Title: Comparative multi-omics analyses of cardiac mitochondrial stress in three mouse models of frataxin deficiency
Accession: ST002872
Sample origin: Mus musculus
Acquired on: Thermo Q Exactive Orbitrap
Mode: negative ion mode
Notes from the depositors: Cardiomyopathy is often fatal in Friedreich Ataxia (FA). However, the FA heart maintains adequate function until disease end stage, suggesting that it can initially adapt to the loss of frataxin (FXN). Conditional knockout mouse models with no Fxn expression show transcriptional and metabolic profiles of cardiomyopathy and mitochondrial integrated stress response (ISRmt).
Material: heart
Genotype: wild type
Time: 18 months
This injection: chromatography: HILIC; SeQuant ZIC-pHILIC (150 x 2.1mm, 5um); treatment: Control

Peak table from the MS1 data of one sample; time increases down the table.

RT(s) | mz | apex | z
611 | 272.008 | 5.2e4 | -
611 | 392.039 | 4.7e4 | -
611 | 510.143 | 4.6e4 | -
611 | 94.030 | 4.2e4 | -
611 | 298.972 | 3.9e4 | -
611 | 126.905 | 3.9e4 | -
611 | 401.946 | 3.8e4 | -
611 | 236.005 | 3.3e4 | -
611 | 112.023 | 3.2e4 | -
612 | 316.034 | 1.5e5 | -
612 | 218.030 | 1.5e5 | -
612 | 630.121 | 9.3e4 | -
612 | 396.018 | 6.1e4 | -
612 | 543.016 | 5.7e4 | -
612 | 299.969 | 4.9e4 | -
612 | 164.000 | 4.7e4 | -
612 | 150.001 | 4.6e4 | -
612 | 523.028 | 3.9e4 | -
612 | 396.006 | 3.1e4 | -
612 | 109.008 | 2.5e4 | -
614 | 294.993 | 2.4e5 | -
614 | 300.039 | 2.3e5 | -
614 | 127.999 | 1.1e5 | -
614 | 771.062 | 9.7e4 | -
614 | 646.048 | 9.4e4 | -
614 | 755.135 | 5.3e4 | -
614 | 372.970 | 4.9e4 | -
614 | 620.087 | 4.6e4 | -
614 | 164.994 | 4.5e4 | -
614 | 870.117 | 3.5e4 | -
614 | 880.150 | 3.4e4 | -
614 | 304.034 | 3.1e4 | -
614 | 221.984 | 2.8e4 | -
615 | 896.076 | 8.7e4 | -
615 | 293.997 | 7.5e4 | -
615 | 298.024 | 5.7e4 | -
615 | 140.046 | 4.5e4 | -
615 | 168.989 | 3.6e4 | -
615 | 98.036 | 3.3e4 | -
615 | 429.050 | 3.0e4 | -
